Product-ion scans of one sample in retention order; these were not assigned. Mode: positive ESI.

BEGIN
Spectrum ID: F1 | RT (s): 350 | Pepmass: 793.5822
#Ion m/z  Rel. Int.
184.0720  0.79
185.0747  0.14
383.2599  0.02
385.2728  0.04
386.2441  0.02
577.5193  0.76
597.4896  0.03
629.4984  0.02
652.5231  0.02
749.5320  0.04
766.5523  0.05
769.5597  0.04
770.5572  1.00
791.0496  0.03
END

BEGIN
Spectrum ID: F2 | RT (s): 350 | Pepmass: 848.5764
#Ion m/z  Rel. Int.
184.0721  0.09
203.1785  0.01
341.3055  0.10
361.2743  0.03
374.2700  0.01
385.2760  0.03
520.3417  0.02
623.4945  0.01
627.5331  1.00
629.5048  0.01
671.5042  0.49
769.4657  0.01
789.5234  0.01
790.5186  0.01
790.5399  0.01
806.5717  0.25
812.5366  0.90
848.5829  0.20
END

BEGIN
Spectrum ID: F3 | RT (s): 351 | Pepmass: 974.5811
#Ion m/z  Rel. Int.
184.0722  0.08
341.3044  0.10
627.5349  1.00
780.5538  0.51
887.5654  0.08
904.5743  0.05
974.5822  0.14
END

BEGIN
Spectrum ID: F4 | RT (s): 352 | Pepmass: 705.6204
#Ion m/z  Rel. Int.
86.0977  0.01
184.0741  1.00
185.0767  0.34
186.0784  0.15
385.3490  0.05
687.5719  0.05
703.3488  0.04
END

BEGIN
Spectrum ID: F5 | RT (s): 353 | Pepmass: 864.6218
#Ion m/z  Rel. Int.
184.0735  0.17
604.5374  0.02
679.5591  0.01
804.0242  0.01
806.5696  1.00
830.5702  0.29
864.6194  0.16
END

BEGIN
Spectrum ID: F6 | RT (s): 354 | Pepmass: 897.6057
#Ion m/z  Rel. Int.
184.0735  0.12
604.5381  0.02
703.5781  0.04
806.5709  1.00
830.5727  0.04
864.6245  0.12
END

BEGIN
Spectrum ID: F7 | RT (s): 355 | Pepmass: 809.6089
#Ion m/z  Rel. Int.
184.0732  1.00
185.0763  0.23
186.0777  0.15
744.5546  0.53
807.0189  0.04
END

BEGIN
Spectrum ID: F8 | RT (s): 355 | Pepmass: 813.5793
#Ion m/z  Rel. Int.
341.3053  0.06
342.3084  0.06
627.5342  0.14
628.5369  1.00
809.5766  0.03
810.5087  0.02
810.5829  0.06
END

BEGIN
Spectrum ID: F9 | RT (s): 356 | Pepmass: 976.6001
#Ion m/z  Rel. Int.
184.0727  0.11
628.5364  0.05
651.5339  0.05
782.5679  1.00
813.5419  0.02
850.5665  0.04
976.5972  0.23
END

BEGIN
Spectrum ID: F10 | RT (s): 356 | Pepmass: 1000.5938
#Ion m/z  Rel. Int.
184.0727  0.15
782.5687  1.00
806.5681  0.72
976.5961  0.20
1000.5948  0.22
END

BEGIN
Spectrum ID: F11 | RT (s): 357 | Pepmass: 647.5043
#Ion m/z  Rel. Int.
149.1322  0.01
161.1297  0.01
201.1614  0.02
215.1783  0.02
229.1897  0.01
247.2421  0.02
257.2329  0.01
259.2429  0.02
273.2566  0.01
361.2735  0.01
369.3521  0.54
369.3972  0.01
603.5328  1.00
647.5030  0.48
END

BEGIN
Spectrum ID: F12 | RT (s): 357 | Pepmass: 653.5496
#Ion m/z  Rel. Int.
97.1030  0.01
145.0975  0.01
159.1179  0.01
161.1314  0.01
173.1320  0.01
183.1147  0.01
201.1608  0.01
243.2085  0.01
259.2401  0.01
267.2717  0.01
369.3526  0.18
603.5311  0.39
647.4102  0.01
647.5033  0.39
651.5041  0.01
653.5481  1.00
END

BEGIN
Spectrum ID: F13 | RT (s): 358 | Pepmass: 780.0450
#Ion m/z  Rel. Int.
184.0724  0.20
185.0764  0.02
359.2564  0.01
596.4738  0.02
609.4879  0.15
653.5562  0.04
720.4636  0.01
720.5457  0.02
721.5643  0.01
744.2036  0.02
745.5536  0.06
746.5594  1.00
750.5099  0.08
750.5594  0.07
750.6110  0.01
778.0860  0.01
END

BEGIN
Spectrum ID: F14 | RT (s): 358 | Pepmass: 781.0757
#Ion m/z  Rel. Int.
184.0731  1.00
609.4907  0.05
653.5504  0.02
745.5617  0.02
746.5601  0.38
750.5153  0.04
778.0835  0.03
779.5483  0.09
END

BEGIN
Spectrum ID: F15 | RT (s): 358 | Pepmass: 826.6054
#Ion m/z  Rel. Int.
184.0728  0.28
341.3060  0.01
599.4980  0.03
627.5314  0.14
760.5773  0.03
768.5535  0.67
780.5458  0.12
801.5599  0.01
818.5697  1.00
826.5958  0.39
END

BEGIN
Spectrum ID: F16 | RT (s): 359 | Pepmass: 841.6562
#Ion m/z  Rel. Int.
184.0729  0.12
185.0757  0.02
653.5500  0.06
656.5587  0.02
781.0934  0.01
782.5690  0.10
783.5708  1.00
838.5609  0.02
END

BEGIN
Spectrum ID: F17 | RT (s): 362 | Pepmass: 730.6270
#Ion m/z  Rel. Int.
184.0731  1.00
185.0759  0.15
337.2759  0.03
623.5045  0.31
712.5858  0.04
728.2806  0.03
END

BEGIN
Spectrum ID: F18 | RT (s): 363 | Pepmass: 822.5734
#Ion m/z  Rel. Int.
184.0727  0.32
385.2729  0.02
386.2782  0.01
526.2900  0.03
550.3344  0.01
623.5030  0.14
629.5466  0.04
673.5206  0.18
756.5535  0.15
764.5234  0.17
794.5679  0.10
814.5747  1.00
END

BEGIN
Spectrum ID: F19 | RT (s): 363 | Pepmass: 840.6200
#Ion m/z  Rel. Int.
184.0726  0.18
623.5034  0.04
653.5493  0.04
654.5529  0.07
655.5571  0.30
699.5353  0.01
764.5271  0.04
782.5699  1.00
814.5732  0.07
822.5945  0.28
END

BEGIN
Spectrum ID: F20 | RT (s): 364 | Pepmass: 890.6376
#Ion m/z  Rel. Int.
184.0724  0.16
341.3050  0.02
342.3094  0.01
629.5491  0.17
630.5528  1.00
653.5511  0.12
654.5557  0.03
655.5554  0.12
666.5485  0.02
667.5581  0.05
782.5708  0.42
794.5685  0.73
832.5823  0.64
840.5676  0.10
840.6116  0.06
852.5104  0.01
852.5818  0.13
852.6184  0.13
END

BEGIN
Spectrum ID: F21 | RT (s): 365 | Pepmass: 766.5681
#Ion m/z  Rel. Int.
184.0731  0.07
263.2372  0.02
306.2792  0.02
337.2725  0.01
599.5031  1.00
623.5049  0.02
624.5081  0.04
625.5106  0.22
740.5226  0.14
766.5587  0.51
END

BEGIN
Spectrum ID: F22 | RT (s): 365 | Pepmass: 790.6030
#Ion m/z  Rel. Int.
184.0735  0.04
635.5032  0.01
647.4695  0.01
649.5194  1.00
732.5552  0.14
776.5574  0.05
END

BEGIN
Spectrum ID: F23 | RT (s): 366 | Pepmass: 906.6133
#Ion m/z  Rel. Int.
184.0738  0.03
387.2903  0.01
629.5498  0.27
649.5197  1.00
732.5562  0.06
790.5397  0.36
889.5840  0.03
END

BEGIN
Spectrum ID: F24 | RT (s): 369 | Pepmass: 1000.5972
#Ion m/z  Rel. Int.
184.0727  0.09
623.5053  0.03
645.4844  0.25
769.4771  0.25
770.5645  0.01
806.5690  0.77
820.5860  0.08
828.5504  1.00
1000.5966  0.14
END

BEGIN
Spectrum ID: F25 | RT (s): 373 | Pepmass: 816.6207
#Ion m/z  Rel. Int.
184.0728  0.35
496.3350  0.01
631.5528  0.01
675.5301  0.01
758.5678  1.00
782.5613  0.13
816.6176  0.15
END

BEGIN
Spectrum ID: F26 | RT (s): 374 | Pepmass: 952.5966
#Ion m/z  Rel. Int.
184.0725  0.10
758.5676  1.00
816.6153  0.07
952.5970  0.12
END

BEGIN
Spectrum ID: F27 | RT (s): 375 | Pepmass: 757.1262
#Ion m/z  Rel. Int.
184.0721  1.00
END

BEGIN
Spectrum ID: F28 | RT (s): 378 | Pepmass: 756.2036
#Ion m/z  Rel. Int.
184.0740  0.08
266.2846  0.03
279.2690  0.02
359.2586  0.34
361.2754  0.01
364.2626  0.18
438.2983  0.01
482.2638  0.02
581.4904  0.11
623.4995  0.02
704.4975  0.03
721.5629  0.01
722.5093  1.00
END

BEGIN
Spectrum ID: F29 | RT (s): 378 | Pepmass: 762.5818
#Ion m/z  Rel. Int.
184.0737  0.14
185.0765  0.06
186.0779  0.06
187.0810  0.01
359.2562  0.01
386.2743  0.01
581.4926  0.01
621.4866  0.01
719.4642  0.01
722.5110  0.05
756.5550  0.03
760.1745  0.01
762.5805  1.00
END

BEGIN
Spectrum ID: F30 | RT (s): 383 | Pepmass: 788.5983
#Ion m/z  Rel. Int.
184.0737  0.28
185.0762  0.12
186.0782  0.09
187.0803  0.02
603.5340  0.02
647.5012  0.03
748.5646  0.01
770.5636  0.02
785.1003  0.01
788.5960  1.00
END

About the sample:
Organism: Rattus norvegicus
Preparation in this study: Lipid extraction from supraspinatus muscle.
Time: 60 days after surgery
Setting: right shoulder
Material: supraspinatus muscle
Health: rotator cuff tear
Data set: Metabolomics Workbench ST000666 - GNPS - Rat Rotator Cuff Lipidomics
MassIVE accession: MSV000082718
